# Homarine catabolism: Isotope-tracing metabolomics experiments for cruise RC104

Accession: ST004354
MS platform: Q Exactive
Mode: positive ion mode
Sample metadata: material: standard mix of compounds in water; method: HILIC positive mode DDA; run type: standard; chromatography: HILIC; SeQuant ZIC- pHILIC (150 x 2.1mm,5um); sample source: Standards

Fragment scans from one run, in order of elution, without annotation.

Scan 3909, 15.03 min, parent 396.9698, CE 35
216.006 → 999,
192.989 → 944,
211.000 → 834,
234.016 → 604,
164.955 → 245,
239.021 → 231,
204.804 → 225,
238.911 → 186

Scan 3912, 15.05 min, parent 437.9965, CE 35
274.960 → 999,
239.149 → 292,
227.005 → 287,
336.001 → 255,
287.074 → 238,
144.185 → 235,
58.028 → 219,
55.983 → 206

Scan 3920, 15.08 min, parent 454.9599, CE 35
250.980 → 999,
214.040 → 625,
214.053 → 615,
273.995 → 465,
291.961 → 348,
268.955 → 270,
232.969 → 227,
73.878 → 114,
273.963 → 110,
268.990 → 86,
152.054 → 83,
67.971 → 79,
73.875 → 77,
68.057 → 76,
73.995 → 76,
196.040 → 74,
398.368 → 74,
55.983 → 71,
54.942 → 71

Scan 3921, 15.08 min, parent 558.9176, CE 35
218.865 → 999,
289.927 → 454,
413.049 → 203,
380.841 → 202,
186.238 → 192,
79.963 → 179,
457.128 → 175,
368.996 → 168,
411.115 → 165,
279.186 → 163,
65.937 → 145

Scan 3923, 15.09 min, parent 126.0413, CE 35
102.022 → 999,
103.026 → 793,
120.033 → 791,
101.025 → 704,
121.036 → 639,
121.015 → 626,
119.036 → 363,
103.019 → 165,
126.042 → 128,
120.015 → 117,
102.938 → 94,
121.030 → 93,
103.005 → 91,
100.025 → 85,
101.113 → 85,
57.058 → 85,
111.856 → 76

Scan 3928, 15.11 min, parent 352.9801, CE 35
192.990 → 999,
216.005 → 674,
211.000 → 634,
234.016 → 528,
219.174 → 478,
239.022 → 260,
326.886 → 155,
111.901 → 126,
70.059 → 92,
163.908 → 87,
70.098 → 83

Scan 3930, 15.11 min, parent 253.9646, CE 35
230.949 → 999,
212.938 → 766,
248.947 → 523,
253.965 → 170,
106.968 → 40,
91.076 → 36,
100.023 → 35

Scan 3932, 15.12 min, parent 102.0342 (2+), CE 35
60.958 → 999,
56.966 → 573,
79.018 → 499,
88.024 → 333,
74.097 → 285,
67.511 → 188,
90.526 → 147,
74.061 → 145,
97.008 → 115,
99.532 → 95,
58.066 → 88,
76.516 → 88,
58.505 → 69,
59.061 → 59,
70.013 → 53,
72.081 → 50,
65.126 → 42,
73.703 → 40,
73.705 → 39,
73.701 → 37,
80.550 → 36,
84.155 → 36

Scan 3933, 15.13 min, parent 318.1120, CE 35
313.106 → 999,
290.090 → 740,
295.096 → 728,
248.044 → 470,
254.033 → 259,
272.080 → 193,
318.112 → 193,
270.064 → 190,
288.075 → 154,
230.033 → 130,
272.044 → 123,
217.985 → 96,
219.017 → 96,
268.049 → 88,
286.059 → 47,
128.055 → 43,
201.007 → 43,
293.080 → 37,
277.086 → 28,
146.066 → 25,
216.017 → 20

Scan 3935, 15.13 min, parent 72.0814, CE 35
72.081 → 999,
55.055 → 127,
57.058 → 47

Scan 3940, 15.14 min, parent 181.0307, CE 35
134.999 → 999,
153.009 → 963,
176.025 → 532,
158.015 → 349,
116.989 → 91

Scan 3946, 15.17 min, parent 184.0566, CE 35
156.008 → 999,
137.997 → 869,
179.024 → 522,
161.041 → 509,
161.013 → 361,
155.007 → 348,
117.051 → 344,
136.996 → 289,
118.035 → 241,
135.061 → 227,
136.046 → 195,
143.030 → 179,
179.051 → 139,
178.022 → 129,
161.059 → 111,
119.988 → 88,
160.013 → 87,
143.049 → 71,
100.025 → 70,
111.056 → 66,
154.010 → 61,
184.057 → 49

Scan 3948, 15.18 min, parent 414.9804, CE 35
119.086 → 999,
251.981 → 590,
254.976 → 446,
250.981 → 382,
239.725 → 355,
175.931 → 314,
101.070 → 301,
216.005 → 298,
364.411 → 296,
64.949 → 280,
206.212 → 280,
194.825 → 278,
55.071 → 255

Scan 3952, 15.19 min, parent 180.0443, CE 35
134.013 → 999,
116.002 → 769,
56.966 → 704,
97.992 → 459,
152.023 → 208,
153.010 → 187,
134.999 → 156,
176.026 → 110,
157.028 → 97,
174.991 → 74,
156.981 → 64,
158.015 → 63,
139.018 → 36,
109.045 → 30,
73.024 → 29,
72.972 → 28,
120.081 → 26,
57.071 → 25,
137.883 → 25,
67.090 → 24,
61.979 → 23

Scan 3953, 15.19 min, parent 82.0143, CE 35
71.030 → 999,
80.035 → 262,
77.009 → 97,
82.014 → 82,
56.965 → 49,
58.999 → 42,
63.896 → 31

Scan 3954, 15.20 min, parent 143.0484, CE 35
137.998 → 999,
118.035 → 837,
136.046 → 811,
60.958 → 780,
97.076 → 771,
120.033 → 638,
120.024 → 585,
66.997 → 412,
102.022 → 399,
76.908 → 394,
65.015 → 380,
121.993 → 327

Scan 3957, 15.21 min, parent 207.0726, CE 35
143.030 → 999,
100.025 → 446,
161.041 → 257,
118.035 → 120,
166.046 → 117,
125.020 → 99,
81.059 → 66,
73.071 → 65,
70.041 → 56,
120.015 → 55,
73.068 → 54,
70.039 → 51,
73.051 → 50

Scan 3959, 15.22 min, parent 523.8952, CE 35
216.135 → 999,
272.962 → 846,
216.122 → 465,
381.267 → 270,
493.320 → 205,
135.085 → 185,
240.215 → 180,
305.757 → 165,
301.963 → 160,
59.932 → 160,
96.065 → 146,
177.136 → 141

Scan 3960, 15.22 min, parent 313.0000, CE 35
176.025 → 999,
158.015 → 589,
91.055 → 563,
199.041 → 445,
181.031 → 332,
134.999 → 305,
153.010 → 281,
149.024 → 228,
289.927 → 224,
271.929 → 170,
226.996 → 137,
304.917 → 112,
286.907 → 97,
193.134 → 86,
307.938 → 84,
157.964 → 75,
73.999 → 74,
121.866 → 61

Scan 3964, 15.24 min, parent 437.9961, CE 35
274.959 → 999,
251.979 → 225,
248.768 → 199,
320.723 → 193,
239.149 → 181,
286.235 → 172,
143.993 → 170,
300.938 → 162,
151.089 → 154,
53.004 → 142

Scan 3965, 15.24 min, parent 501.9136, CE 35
250.980 → 999,
273.996 → 456,
294.956 → 411,
253.978 → 335,
236.039 → 311,
297.678 → 284,
380.827 → 269,
104.930 → 251,
432.444 → 250,
58.003 → 250,
204.048 → 247,
251.032 → 243,
65.907 → 229,
132.077 → 222

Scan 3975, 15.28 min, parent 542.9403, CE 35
215.098 → 999,
250.980 → 299,
291.961 → 171,
232.970 → 104,
73.053 → 103,
477.163 → 99,
73.084 → 94,
134.093 → 91,
197.160 → 90,
202.161 → 86,
69.977 → 82,
136.119 → 78,
73.055 → 78

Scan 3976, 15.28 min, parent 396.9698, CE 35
216.005 → 999,
192.990 → 887,
211.000 → 754,
220.927 → 677,
239.021 → 670,
234.016 → 624,
220.916 → 505,
326.886 → 336,
197.046 → 331,
370.902 → 290,
274.960 → 285,
70.076 → 268,
127.134 → 263,
59.061 → 262,
248.112 → 260,
172.223 → 260,
223.268 → 256,
99.884 → 225

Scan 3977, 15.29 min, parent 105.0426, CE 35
105.045 → 999,
63.928 → 681,
65.931 → 681

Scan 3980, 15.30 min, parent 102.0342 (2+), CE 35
60.958 → 999,
79.019 → 582,
56.966 → 466,
88.024 → 366,
74.097 → 309,
67.511 → 212,
74.061 → 142,
76.516 → 133,
99.532 → 125,
97.008 → 106,
58.066 → 105,
90.526 → 90,
70.013 → 84,
73.614 → 49,
120.033 → 47,
58.505 → 45,
72.082 → 39,
73.589 → 38,
59.061 → 36,
70.578 → 35,
56.237 → 34,
73.531 → 34

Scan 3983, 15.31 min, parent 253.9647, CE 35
230.949 → 999,
212.938 → 937,
214.222 → 576,
248.947 → 554,
253.965 → 210,
196.015 → 48,
80.058 → 43,
80.032 → 39

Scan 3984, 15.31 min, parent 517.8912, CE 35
266.958 → 999,
227.022 → 986,
285.236 → 885,
248.947 → 878,
437.462 → 815,
458.203 → 792,
62.067 → 771,
174.971 → 769,
217.169 → 693,
129.972 → 670,
115.050 → 647

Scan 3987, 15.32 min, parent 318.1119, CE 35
313.106 → 999,
290.090 → 771,
295.096 → 729,
248.044 → 452,
254.033 → 283,
270.065 → 231,
272.080 → 201,
230.033 → 160,
288.075 → 145,
318.111 → 145,
272.044 → 136,
219.017 → 109,
201.007 → 82,
286.059 → 66,
268.049 → 65,
293.081 → 43,
277.087 → 27,
128.056 → 26,
295.067 → 25,
146.066 → 25,
253.049 → 24,
77.009 → 20

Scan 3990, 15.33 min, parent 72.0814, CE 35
72.081 → 999,
55.055 → 109,
57.058 → 39

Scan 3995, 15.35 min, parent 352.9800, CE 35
192.989 → 999,
211.000 → 736,
234.016 → 646,
216.005 → 524,
239.022 → 492,
184.071 → 112,
177.998 → 111,
332.397 → 110,
70.896 → 102,
117.156 → 91

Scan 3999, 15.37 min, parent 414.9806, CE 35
119.086 → 999,
251.981 → 859,
274.997 → 380,
192.990 → 376,
254.975 → 282,
295.191 → 260,
72.957 → 252,
303.368 → 235,
73.077 → 234,
61.993 → 233,
151.884 → 223,
60.089 → 215

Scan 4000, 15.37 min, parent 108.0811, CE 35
108.081 → 999,
63.894 → 16

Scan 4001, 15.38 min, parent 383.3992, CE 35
266.958 → 999,
308.934 → 324,
282.934 → 235,
290.924 → 230,
270.923 → 225,
193.134 → 197,
296.049 → 193,
72.996 → 193,
307.937 → 191,
69.988 → 178,
363.088 → 173,
292.937 → 170,
291.015 → 170,
219.009 → 168,
234.926 → 167,
60.086 → 162,
105.960 → 156,
188.979 → 154

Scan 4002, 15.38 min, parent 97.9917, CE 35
56.966 → 999

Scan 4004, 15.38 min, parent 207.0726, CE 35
143.030 → 999,
100.025 → 373,
161.041 → 255,
118.035 → 190,
166.046 → 137,
120.014 → 125

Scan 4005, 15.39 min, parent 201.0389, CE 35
178.023 → 999,
155.007 → 740,
136.996 → 689,
160.012 → 621,
154.969 → 530,
136.959 → 270,
178.005 → 261,
154.998 → 217,
172.980 → 200,
177.986 → 162,
134.999 → 146,
176.025 → 133,
196.012 → 117,
153.010 → 106,
201.039 → 97,
69.959 → 79,
172.996 → 78,
152.026 → 71,
73.028 → 58,
98.942 → 57,
61.053 → 56,
146.074 → 54

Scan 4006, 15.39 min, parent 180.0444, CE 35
134.999 → 999,
153.009 → 986,
176.025 → 548,
158.015 → 360,
116.989 → 93

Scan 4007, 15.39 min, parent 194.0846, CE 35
194.085 → 999,
72.081 → 663,
135.044 → 406,
123.011 → 206,
58.066 → 110,
71.074 → 70,
171.062 → 55,
147.081 → 33,
141.022 → 32,
149.060 → 27,
102.040 → 25,
166.960 → 18,
188.782 → 18

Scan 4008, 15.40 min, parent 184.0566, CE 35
156.008 → 999,
137.997 → 858,
179.024 → 575,
161.041 → 537,
155.007 → 410,
136.996 → 334,
161.013 → 311,
117.051 → 301,
118.035 → 293,
135.062 → 282,
136.045 → 258,
179.051 → 193,
143.030 → 136,
178.023 → 120,
119.987 → 99,
100.025 → 96,
161.059 → 93,
160.012 → 82,
154.010 → 60,
111.056 → 58,
143.049 → 57,
184.057 → 49

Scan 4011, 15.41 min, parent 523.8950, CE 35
216.134 → 999,
272.963 → 492,
298.943 → 132,
98.126 → 111,
115.057 → 107,
293.122 → 98,
428.254 → 95

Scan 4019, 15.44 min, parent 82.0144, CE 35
71.030 → 999,
80.035 → 198,
77.009 → 96,
82.014 → 66,
58.999 → 64,
70.888 → 34

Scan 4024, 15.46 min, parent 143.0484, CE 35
137.998 → 999,
60.959 → 902,
120.024 → 813,
102.022 → 705,
120.033 → 684,
136.046 → 600,
118.035 → 551,
97.077 → 516,
95.050 → 488,
100.112 → 402,
73.063 → 393,
70.049 → 350,
73.099 → 265,
70.029 → 260

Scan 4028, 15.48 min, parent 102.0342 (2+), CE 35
60.958 → 999,
79.019 → 675,
56.966 → 637,
88.024 → 405,
74.097 → 272,
76.516 → 199,
67.511 → 189,
74.061 → 151,
58.066 → 118,
99.532 → 114,
97.008 → 105,
70.013 → 105,
90.526 → 83,
72.081 → 75,
58.505 → 46,
78.969 → 42,
73.557 → 41,
77.316 → 41,
83.939 → 39,
103.824 → 39,
54.869 → 39,
151.650 → 37

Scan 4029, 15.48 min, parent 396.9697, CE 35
192.989 → 999,
216.005 → 938,
211.000 → 862,
239.020 → 478,
234.016 → 443,
272.715 → 318,
120.864 → 273,
304.904 → 241,
73.032 → 233,
304.834 → 232,
59.916 → 228,
364.965 → 226,
251.879 → 226,
70.017 → 218,
52.936 → 217

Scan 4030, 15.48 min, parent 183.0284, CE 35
155.007 → 999,
136.996 → 869,
178.023 → 547,
160.012 → 352,
154.010 → 53,
183.029 → 46,
136.000 → 44,
118.986 → 41,
110.072 → 33,
153.009 → 33,
134.999 → 23,
135.992 → 22,
166.134 → 21

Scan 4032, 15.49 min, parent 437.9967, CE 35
274.960 → 999,
227.006 → 236,
192.989 → 219,
239.148 → 190,
127.021 → 187,
314.692 → 157,
383.348 → 156,
60.088 → 151,
120.129 → 148

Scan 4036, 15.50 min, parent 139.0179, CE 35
56.966 → 999,
97.992 → 266,
116.002 → 163,
134.012 → 111,
61.933 → 69

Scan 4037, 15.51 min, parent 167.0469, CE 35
145.028 → 999,
102.022 → 819,
120.033 → 614,
163.038 → 370,
122.012 → 332,
140.022 → 147,
84.012 → 99,
125.038 → 62,
163.020 → 59,
143.048 → 57,
140.034 → 56,
104.002 → 39,
119.036 → 26,
127.017 → 26,
100.025 → 25,
78.023 → 23,
140.004 → 22,
101.025 → 21

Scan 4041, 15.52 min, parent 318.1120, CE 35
313.106 → 999,
295.096 → 813,
290.090 → 809,
248.044 → 503,
254.033 → 274,
318.112 → 184,
288.075 → 176,
270.064 → 173,
272.080 → 172,
272.044 → 147,
230.033 → 139,
219.017 → 126,
268.048 → 118,
201.006 → 75,
286.059 → 59,
277.086 → 35,
146.066 → 33,
128.056 → 33,
293.080 → 23,
271.060 → 21,
215.849 → 20

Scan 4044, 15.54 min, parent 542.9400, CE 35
250.980 → 999,
291.960 → 372,
440.507 → 344,
62.913 → 304,
108.124 → 299,
364.895 → 299,
295.996 → 277,
378.325 → 274,
220.079 → 273,
273.995 → 271

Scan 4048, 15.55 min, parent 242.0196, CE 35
213.998 → 999,
195.988 → 996,
237.015 → 478,
219.004 → 449,
218.966 → 381,
212.998 → 197,
194.987 → 189,
242.020 → 120,
151.977 → 105,
218.004 → 87,
195.962 → 85,
150.977 → 71,
236.015 → 67,
133.967 → 65,
69.936 → 62,
216.969 → 58,
132.966 → 56,
210.965 → 49,
214.898 → 48,
61.992 → 45,
72.903 → 45,
140.893 → 42

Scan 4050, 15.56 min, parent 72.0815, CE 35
72.081 → 999,
55.055 → 137,
57.058 → 45,
56.050 → 5

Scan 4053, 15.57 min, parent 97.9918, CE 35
56.966 → 999

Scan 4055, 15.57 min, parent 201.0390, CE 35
178.023 → 999,
160.012 → 713,
136.996 → 701,
155.007 → 639,
154.969 → 487,
136.959 → 245,
154.998 → 209,
178.014 → 155,
178.005 → 139,
172.980 → 139,
134.999 → 131,
201.039 → 114,
195.988 → 97,
183.028 → 91,
153.010 → 85,
176.025 → 79,
196.013 → 70,
177.986 → 65,
151.977 → 48

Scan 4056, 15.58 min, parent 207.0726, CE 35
143.030 → 999,
100.025 → 466,
161.041 → 295,
118.035 → 275,
166.046 → 230,
120.014 → 142,
198.971 → 104,
82.015 → 83

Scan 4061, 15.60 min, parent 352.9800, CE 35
192.989 → 999,
211.000 → 781,
216.005 → 761,
234.016 → 664,
239.021 → 352,
326.887 → 236,
304.709 → 141,
73.082 → 131,
278.745 → 125,
324.087 → 122,
342.082 → 114,
316.341 → 112

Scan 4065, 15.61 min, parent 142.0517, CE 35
136.996 → 999,
101.025 → 122,
72.939 → 97,
72.901 → 91,
76.085 → 89,
72.978 → 86,
76.097 → 85,
72.920 → 82

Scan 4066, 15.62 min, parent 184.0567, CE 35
156.008 → 999,
137.997 → 975,
161.041 → 593,
179.024 → 567,
155.007 → 466,
117.051 → 386,
135.061 → 374,
136.996 → 365,
161.013 → 316,
118.035 → 280,
136.046 → 253,
179.051 → 251,
143.030 → 161,
178.023 → 130,
119.988 → 116,
143.049 → 100,
161.059 → 94,
100.025 → 85,
160.013 → 83,
154.010 → 69,
184.057 → 68,
136.000 → 62

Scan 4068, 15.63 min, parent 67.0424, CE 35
67.042 → 999,
51.723 → 746,
52.838 → 698,
61.489 → 688

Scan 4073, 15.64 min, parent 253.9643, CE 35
212.938 → 999,
230.949 → 981,
248.947 → 584,
253.965 → 178,
219.271 → 142,
204.794 → 53,
72.976 → 48,
174.930 → 47,
95.984 → 41,
95.916 → 40

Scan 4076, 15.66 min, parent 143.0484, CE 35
120.024 → 999,
137.998 → 734,
120.032 → 647,
102.022 → 595,
136.046 → 565,
97.076 → 506,
60.958 → 501,
118.035 → 438,
100.113 → 416,
100.025 → 341,
123.006 → 273,
70.970 → 271

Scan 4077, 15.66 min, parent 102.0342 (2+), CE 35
60.958 → 999,
79.018 → 673,
56.966 → 563,
88.024 → 421,
74.097 → 362,
67.511 → 200,
74.061 → 180,
90.526 → 171,
97.008 → 153,
58.066 → 141,
76.516 → 136,
70.013 → 82,
99.532 → 80,
72.081 → 68,
120.033 → 56,
78.969 → 50,
58.505 → 46,
119.672 → 36,
62.686 → 34,
79.582 → 34,
57.071 → 34,
79.585 → 33

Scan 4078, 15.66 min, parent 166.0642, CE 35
143.030 → 999,
100.025 → 827,
102.022 → 599,
120.033 → 430,
118.035 → 376,
120.014 → 291,
161.041 → 287,
82.014 → 245,
84.012 → 106,
102.004 → 98,
138.025 → 87,
125.020 → 65,
138.043 → 57,
161.059 → 57,
125.038 → 55,
123.040 → 34,
101.026 → 28
